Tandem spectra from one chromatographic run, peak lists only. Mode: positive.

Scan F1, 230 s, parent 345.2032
'76.037': 24
'146.185': 17
'147.116': 23
'161.095': 23
'201.113': 27
'251.208': 17
'277.066': 17
'310.232': 44
'310.241': 25
'326.174': 18
'326.236': 28
'327.232': 26
'343.185': 21
'345.201': 100

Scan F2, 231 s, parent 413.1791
'99.043': 5
'167.068': 6
'185.126': 6
'231.101': 6
'261.139': 5
'279.123': 6
'281.159': 6
'349.103': 6
'371.153': 5
'375.283': 7
'375.684': 8
'394.242': 6
'400.183': 6
'413.176': 100

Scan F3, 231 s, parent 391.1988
'95.053': 28
'163.010': 28
'173.081': 100
'198.075': 31
'205.048': 29
'223.097': 28
'229.079': 28
'288.195': 35
'306.176': 33
'332.146': 31
'355.256': 34
'373.193': 71
'374.203': 73
'381.197': 29

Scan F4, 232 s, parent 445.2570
'105.069': 14
'133.105': 14
'171.105': 15
'253.154': 14
'258.201': 14
'261.148': 23
'272.112': 15
'401.151': 16
'403.203': 22
'416.214': 17
'432.841': 14
'443.189': 16
'443.251': 27
'445.257': 100

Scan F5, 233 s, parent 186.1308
'84.014': 32
'95.047': 29
'115.007': 28
'115.967': 25
'119.975': 29
'129.970': 25
'139.109': 26
'145.103': 43
'154.087': 25
'163.114': 33
'163.946': 28
'167.083': 34
'175.063': 27
'186.133': 100

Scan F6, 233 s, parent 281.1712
'97.098': 71
'110.060': 63
'147.120': 72
'165.090': 60
'180.084': 100
'194.109': 58
'205.051': 68
'210.100': 66
'217.089': 58
'259.062': 58
'262.143': 60
'263.156': 64
'272.150': 68
'276.185': 58

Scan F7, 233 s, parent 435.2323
'89.062': 40
'181.089': 41
'210.120': 43
'225.114': 43
'235.092': 56
'237.121': 48
'269.159': 44
'274.053': 40
'289.154': 46
'292.185': 40
'361.183': 49
'417.210': 67
'433.223': 93
'435.233': 100

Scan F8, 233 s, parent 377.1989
'109.102': 39
'121.100': 38
'125.096': 40
'157.102': 39
'198.185': 72
'199.186': 54
'211.110': 40
'233.115': 56
'243.147': 41
'285.111': 41
'324.007': 44
'375.177': 57
'375.214': 64
'377.201': 100

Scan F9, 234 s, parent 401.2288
'174.062': 12
'177.116': 15
'183.095': 12
'195.122': 14
'248.097': 11
'295.065': 11
'323.660': 12
'343.179': 11
'346.165': 12
'373.227': 16
'383.215': 30
'385.260': 18
'399.210': 19
'401.229': 100

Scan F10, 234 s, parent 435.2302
'121.015': 27
'167.070': 30
'173.085': 49
'195.081': 30
'217.107': 46
'237.106': 29
'307.085': 29
'319.157': 34
'417.210': 37
'418.670': 28
'423.710': 30
'423.833': 34
'433.238': 100
'435.231': 77

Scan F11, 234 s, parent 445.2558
'131.106': 18
'175.074': 11
'191.101': 16
'227.029': 11
'227.123': 13
'276.122': 11
'279.157': 14
'288.132': 12
'329.174': 13
'330.191': 12
'391.217': 12
'443.149': 12
'443.243': 50
'445.257': 100

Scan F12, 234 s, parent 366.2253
'95.052': 35
'116.042': 23
'133.089': 23
'146.036': 25
'159.123': 26
'161.140': 29
'171.120': 31
'189.060': 23
'195.094': 23
'219.064': 23
'237.051': 23
'307.204': 23
'317.655': 23
'366.226': 100

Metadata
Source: Homo sapiens
Acquired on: maXis
Study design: Molecular traces left on hands and phones were sampled from volunteers, repeated 4 months after a first collection. The study asks how stable personal skin and lifestyle chemistry is on hands and phones over time.
Method: maXis Impact, ESI positive
Extract: ethanol-water (1:1)
Material: phone surface swab
Time: 4 months after first collection (Time2)
Study: Trace detection 10 volunteers 4 months later Time2
